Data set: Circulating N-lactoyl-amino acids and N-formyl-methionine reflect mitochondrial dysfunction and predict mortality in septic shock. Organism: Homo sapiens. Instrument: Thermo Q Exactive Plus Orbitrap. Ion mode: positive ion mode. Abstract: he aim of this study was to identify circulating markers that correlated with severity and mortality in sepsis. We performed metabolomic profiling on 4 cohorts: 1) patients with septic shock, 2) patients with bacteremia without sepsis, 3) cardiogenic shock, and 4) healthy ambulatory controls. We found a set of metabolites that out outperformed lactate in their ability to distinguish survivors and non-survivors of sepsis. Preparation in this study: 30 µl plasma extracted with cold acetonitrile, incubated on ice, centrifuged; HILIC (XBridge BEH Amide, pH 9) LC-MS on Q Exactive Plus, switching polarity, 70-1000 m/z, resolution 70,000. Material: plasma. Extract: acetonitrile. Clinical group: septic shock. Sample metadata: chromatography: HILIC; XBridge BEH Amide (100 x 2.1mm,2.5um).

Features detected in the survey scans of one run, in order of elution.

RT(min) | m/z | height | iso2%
4.20 | 101.035 | 3.2e4 | -
4.20 | 418.143 | 3.0e4 | -
4.22 | 176.066 | 5.7e5 | -
4.22 | 301.118 | 9.9e4 | -
4.22 | 223.020 | 7.3e4 | -
4.22 | 589.301 | 6.2e4 | -
4.22 | 765.332 | 5.2e4 | -
4.22 | 130.097 | 4.3e4 | -
4.24 | 133.099 | 7.2e5 | -
4.24 | 815.816 | 7.0e5 | 11
4.24 | 857.801 | 3.1e5 | -
4.24 | 115.086 | 2.7e5 | -
4.24 | 363.162 | 2.5e5 | -
4.24 | 407.188 | 2.2e5 | -
4.24 | 655.296 | 1.1e5 | -
4.24 | 511.283 | 1.1e5 | -
4.24 | 217.068 | 1.0e5 | -
4.24 | 859.797 | 1.0e5 | -
4.24 | 326.145 | 9.9e4 | -
4.24 | 341.180 | 9.3e4 | -
4.24 | 273.048 | 9.0e4 | -
4.24 | 934.951 | 7.8e4 | -
4.24 | 182.092 | 6.5e4 | -
4.24 | 479.201 | 6.0e4 | -
4.24 | 304.161 | 5.7e4 | -
4.24 | 138.066 | 5.5e4 | -
4.24 | 203.102 | 4.9e4 | -
4.24 | 329.005 | 3.9e4 | -
4.24 | 112.087 | 3.6e4 | -
4.26 | 88.318 | 4.3e5 | -
4.26 | 985.945 | 1.9e5 | -
4.26 | 257.074 | 1.9e5 | -
4.26 | 319.136 | 1.8e5 | -
4.26 | 101.104 | 1.6e5 | -
4.26 | 297.154 | 1.5e5 | -
4.26 | 75.031 | 7.4e4 | -
4.26 | 188.092 | 6.8e4 | -
4.26 | 88.317 | 6.3e4 | -
4.26 | 100.039 | 5.9e4 | -
4.26 | 97.076 | 5.6e4 | -
4.26 | 104.769 | 3.7e4 | -
4.26 | 73.028 | 3.3e4 | -
4.28 | 100.993 | 8.3e5 | -
4.28 | 115.087 | 5.1e5 | -
4.28 | 314.180 | 4.8e5 | -
4.28 | 86.100 | 2.9e5 | -
4.28 | 173.128 | 2.9e5 | -
4.28 | 86.094 | 2.9e5 | -
4.28 | 981.949 | 2.2e5 | -
4.28 | 100.991 | 1.5e5 | -
4.28 | 86.092 | 1.1e5 | -
4.28 | 386.983 | 3.8e4 | -
4.28 | 620.399 | 3.7e4 | -
4.30 | 154.084 | 2.7e5 | -
4.30 | 640.368 | 1.0e5 | -
4.30 | 190.155 | 9.0e4 | -
4.30 | 898.934 | 6.7e4 | -
4.30 | 313.931 | 6.4e4 | -
4.30 | 86.538 | 6.0e4 | -
4.30 | 558.881 | 5.7e4 | -
4.30 | 355.263 | 5.1e4 | -
4.30 | 558.290 | 5.0e4 | -
4.30 | 70.065 | 4.3e4 | -
4.30 | 214.089 | 4.0e4 | -
4.30 | 93.065 | 3.2e4 | -
4.30 | 88.039 | 3.2e4 | -
4.30 | 198.719 | 3.1e4 | -
4.30 | 361.139 | 2.9e4 | -
4.32 | 255.122 | 3.4e5 | -
4.32 | 275.110 | 2.9e5 | -
4.32 | 277.104 | 2.6e5 | -
4.32 | 604.108 | 2.0e5 | -
4.32 | 192.102 | 1.7e5 | -
4.32 | 237.112 | 1.5e5 | -
4.32 | 414.053 | 1.4e5 | -
4.32 | 180.102 | 1.1e5 | -
4.32 | 581.123 | 1.1e5 | -
4.32 | 386.217 | 1.1e5 | -
4.32 | 532.116 | 1.1e5 | -
4.32 | 195.101 | 1.0e5 | -
4.32 | 614.062 | 1.0e5 | -
4.32 | 230.139 | 7.6e4 | -
4.32 | 634.158 | 7.5e4 | -
4.32 | 86.426 | 6.6e4 | -
4.32 | 293.078 | 5.0e4 | -
4.32 | 395.195 | 4.2e4 | -
4.34 | 396.042 | 6.6e5 | 11
4.34 | 598.087 | 6.2e5 | 8
4.34 | 629.496 | 4.8e5 | -
4.34 | 253.128 | 4.4e5 | -
4.34 | 270.154 | 3.5e5 | -
4.34 | 245.077 | 2.0e5 | -
4.34 | 223.107 | 1.9e5 | -
4.34 | 126.012 | 1.2e5 | -
4.34 | 546.253 | 1.2e5 | -
4.34 | 125.004 | 1.0e5 | -
4.34 | 638.353 | 9.1e4 | -
4.34 | 255.090 | 8.4e4 | -
4.34 | 167.027 | 6.7e4 | -
4.34 | 551.209 | 6.3e4 | -
4.34 | 209.055 | 5.7e4 | -
4.34 | 368.048 | 5.1e4 | -
4.34 | 156.022 | 5.0e4 | -
4.34 | 539.185 | 4.3e4 | -
4.34 | 213.159 | 3.3e4 | -
4.34 | 155.045 | 3.0e4 | -
4.36 | 263.139 | 3.3e5 | -
4.36 | 519.087 | 2.5e5 | 16
4.36 | 324.058 | 1.0e5 | -
4.36 | 374.035 | 9.0e4 | -
4.36 | 314.123 | 8.9e4 | -
4.36 | 618.384 | 8.4e4 | -
4.36 | 186.087 | 8.3e4 | -
4.36 | 184.527 | 6.6e4 | -
4.36 | 210.020 | 6.4e4 | -
4.36 | 606.348 | 6.0e4 | -
4.36 | 289.060 | 5.9e4 | -
4.36 | 352.053 | 5.5e4 | -
4.36 | 96.081 | 5.4e4 | -
4.36 | 85.076 | 3.6e4 | -
4.36 | 174.112 | 3.4e4 | -
4.38 | 159.113 | 5.2e5 | -
4.38 | 209.102 | 3.0e5 | -
4.38 | 231.084 | 1.5e5 | -
4.38 | 258.074 | 1.4e5 | -
4.38 | 615.373 | 7.1e4 | -
4.38 | 385.309 | 5.5e4 | -
4.38 | 403.320 | 5.4e4 | -
4.38 | 226.128 | 4.9e4 | -
4.38 | 286.107 | 4.6e4 | -
4.38 | 203.116 | 4.5e4 | -
4.38 | 188.128 | 3.3e4 | -
4.38 | 224.100 | 3.2e4 | -
4.40 | 80.049 | 5.8e5 | -
4.40 | 86.092 | 1.8e5 | -
4.40 | 243.134 | 1.1e5 | -
4.40 | 268.090 | 1.0e5 | -
4.40 | 632.399 | 9.4e4 | -
4.40 | 304.161 | 7.8e4 | -
4.40 | 340.196 | 5.1e4 | -
4.40 | 249.109 | 5.1e4 | -
4.40 | 344.158 | 4.7e4 | -
4.40 | 146.980 | 3.1e4 | -
4.42 | 267.058 | 4.8e5 | -
4.42 | 857.801 | 1.7e5 | -
4.42 | 182.081 | 1.4e5 | -
4.42 | 274.165 | 9.3e4 | -
4.42 | 769.364 | 8.8e4 | -
4.42 | 746.467 | 8.5e4 | -
4.42 | 160.097 | 7.9e4 | -
4.42 | 637.355 | 6.8e4 | -
4.42 | 322.176 | 5.9e4 | -
4.42 | 279.134 | 5.3e4 | -
4.42 | 110.060 | 4.5e4 | -
4.42 | 292.174 | 3.0e4 | -
4.44 | 221.092 | 6.4e5 | -
4.44 | 171.113 | 5.3e5 | -
4.44 | 906.939 | 3.5e5 | -
4.44 | 337.175 | 3.0e5 | -
4.44 | 87.093 | 2.8e5 | -
4.44 | 199.063 | 2.6e5 | -
4.44 | 243.074 | 1.8e5 | -
4.44 | 221.045 | 1.4e5 | -
4.44 | 319.165 | 1.3e5 | -
4.44 | 620.069 | 1.3e5 | -
4.44 | 164.070 | 1.0e5 | -
4.44 | 237.087 | 9.7e4 | -
4.44 | 228.994 | 8.4e4 | -
4.44 | 275.123 | 7.1e4 | -
4.44 | 222.121 | 6.1e4 | -
4.44 | 127.050 | 6.0e4 | -
4.44 | 70.073 | 5.9e4 | -
4.44 | 158.081 | 5.6e4 | -
4.44 | 153.090 | 5.2e4 | -
4.46 | 176.066 | 8.9e5 | -
4.46 | 102.091 | 3.3e5 | -
4.46 | 174.050 | 1.2e5 | -
4.46 | 234.024 | 1.1e5 | -
4.46 | 115.075 | 1.0e5 | -
4.46 | 82.065 | 8.1e4 | -
4.46 | 156.065 | 6.8e4 | -
4.46 | 189.123 | 6.7e4 | -
4.46 | 98.096 | 6.1e4 | -
4.46 | 928.918 | 6.0e4 | -
4.46 | 79.042 | 5.2e4 | -
4.46 | 348.238 | 3.9e4 | -
4.46 | 297.105 | 3.3e4 | -
4.46 | 626.089 | 3.2e4 | -
4.46 | 174.076 | 3.2e4 | -
4.48 | 132.097 | 8.5e5 | -
4.48 | 144.102 | 5.7e5 | -
4.48 | 132.051 | 1.3e5 | -
4.48 | 152.068 | 1.2e5 | -
4.48 | 122.063 | 1.2e5 | -
4.48 | 82.945 | 1.0e5 | -
4.48 | 165.013 | 9.8e4 | -
4.48 | 131.083 | 8.6e4 | -
4.48 | 392.094 | 7.9e4 | -
4.48 | 198.974 | 7.6e4 | -
4.48 | 408.069 | 5.3e4 | -
